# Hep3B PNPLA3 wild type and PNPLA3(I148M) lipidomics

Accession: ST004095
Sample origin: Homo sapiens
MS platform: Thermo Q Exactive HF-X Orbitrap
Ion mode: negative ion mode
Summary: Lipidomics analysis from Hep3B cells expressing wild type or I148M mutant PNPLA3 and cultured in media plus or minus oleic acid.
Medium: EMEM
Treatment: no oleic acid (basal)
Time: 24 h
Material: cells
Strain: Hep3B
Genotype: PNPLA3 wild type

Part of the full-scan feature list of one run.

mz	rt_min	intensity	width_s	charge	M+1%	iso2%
407.2478	6.44	4.4e4	8	1	31	-
214.5594	6.50	3.6e4	9	-	-	-
737.5808	6.56	7.2e4	77	-	-	-
726.6454	6.58	1.2e5	73	1	29	-
725.6422	6.62	2.5e5	72	-	-	-
715.6136	6.64	6.9e4	41	-	-	-
736.5856	6.67	9.0e4	77	-	-	-
743.5953	6.75	4.9e4	78	-	-	-
548.3726	6.82	3.5e4	6	-	-	-
582.4144	6.87	7.1e4	14	-	-	-
494.3625	6.89	8.8e4	12	1	22	-
839.4879	7.02	8.4e4	6	1	43	-
452.9230	7.09	5.5e4	34	-	-	-
773.6424	7.09	4.6e4	32	-	-	-
1043.0517	7.12	5.9e4	28	-	-	-
1045.0662	7.12	5.5e4	14	1	39	-
888.6238	7.12	3.7e4	7	-	-	-
399.1845	7.13	8.1e4	11	1	28	-
815.4878	7.13	6.2e4	5	1	65	-
409.3113	7.13	5.6e4	79	1	38	-
762.6010	7.15	3.3e5	76	1	51	13
839.6193	7.15	2.2e5	8	1	64	52
735.5824	7.15	2.1e5	77	-	-	-
232.9864	7.15	1.4e5	10	-	-	-
811.5826	7.15	1.2e5	10	1	54	-
383.1898	7.15	1.2e5	10	1	33	-
520.9103	7.15	8.7e4	9	-	-	-
316.9479	7.15	8.5e4	27	-	-	-
274.9770	7.15	3.6e4	8	-	-	-
283.2645	7.16	1.0e5	8	1	18	-
742.6324	7.16	9.8e4	11	1	40	-
309.2801	7.16	8.0e4	4	1	21	-
296.8933	7.16	5.5e4	12	-	-	-
214.5501	7.16	5.2e4	13	-	-	-
264.9345	7.16	5.0e4	11	-	-	-
300.9755	7.16	4.1e4	9	-	-	-
1143.0436	7.16	3.8e4	33	-	-	-
226.9655	7.16	3.7e4	9	-	-	-
368.9617	7.18	6.1e4	10	-	-	-
593.4062	7.28	9.5e4	8	1	44	-
789.4723	7.28	4.6e4	6	-	-	-
661.4398	7.31	5.1e4	6	-	-	-
691.5039	7.36	7.8e4	10	1	42	-
765.4719	7.42	2.1e5	6	1	51	12
871.1849	7.47	4.1e4	4	1	74	69
368.9616	7.50	5.1e4	8	-	-	-
840.5405	7.50	4.2e4	17	1	60	-
816.6080	7.50	3.6e4	14	-	-	-
933.4909	7.51	1.9e5	6	1	54	16
294.9502	7.51	1.0e5	27	-	-	-
1001.4789	7.51	8.5e4	5	1	43	-
841.6276	7.51	8.3e4	17	1	47	-
214.5448	7.51	7.8e4	13	-	-	-
812.5864	7.51	6.9e4	6	-	-	-
297.0592	7.51	5.1e4	14	-	-	-
857.5719	7.51	4.9e4	11	-	-	-
691.4564	7.51	4.7e4	7	-	-	-
995.4612	7.51	4.4e4	6	-	-	-
773.6421	7.51	3.6e4	25	1	71	-
348.9543	7.53	6.3e4	14	-	-	-
1069.4656	7.53	4.0e4	6	1	74	-
1211.0316	7.53	3.6e4	44	-	-	-
816.5403	7.54	7.5e4	12	1	59	-
853.4887	7.56	3.8e4	5	-	-	-
242.9945	7.57	5.6e4	17	-	-	-
650.4409	7.59	1.3e5	15	1	46	-
506.3616	7.60	4.4e4	8	-	-	-
717.5197	7.62	2.1e5	11	1	42	12
288.1399	7.64	4.7e4	123	-	-	-
694.4671	7.65	1.4e5	14	1	49	-
624.4250	7.71	8.1e4	11	-	-	-
858.5487	7.71	4.4e4	15	-	-	-
717.4728	7.73	8.1e4	14	1	46	-
841.5034	7.77	2.2e5	8	1	51	-
226.9110	7.77	3.5e4	97	-	-	-
901.5458	7.87	4.2e4	6	1	42	-
843.5184	7.94	1.3e5	7	1	63	-
853.4889	7.94	3.8e4	7	-	-	-
917.5409	8.01	3.5e4	5	1	57	-
652.4351	8.04	3.7e4	7	1	56	-
879.5033	8.11	1.1e5	6	1	53	18
705.5194	8.14	1.4e5	11	1	40	11
782.5350	8.14	3.8e4	9	1	62	-
901.5452	8.17	7.4e4	13	1	62	-
779.4719	8.22	5.0e4	10	-	-	-
767.4877	8.22	4.4e4	6	1	52	-
1243.7166	8.23	6.5e4	6	1	65	26
829.4879	8.25	3.0e5	5	1	51	15
866.5561	8.25	6.4e4	14	1	52	-
744.4887	8.25	4.8e4	31	1	40	-
805.5016	8.26	3.1e5	8	1	52	15
842.5559	8.28	2.4e5	19	1	41	-
804.4825	8.28	3.7e4	6	-	-	-
843.5181	8.32	1.6e5	17	1	46	-
901.5459	8.35	7.5e4	5	-	-	-
229.9054	8.35	7.1e4	111	-	-	-
896.5454	8.35	6.0e4	13	-	-	-
868.5709	8.37	8.4e4	35	1	56	-
754.5035	8.37	5.5e4	9	1	55	-
805.4870	8.38	1.4e5	7	-	-	-
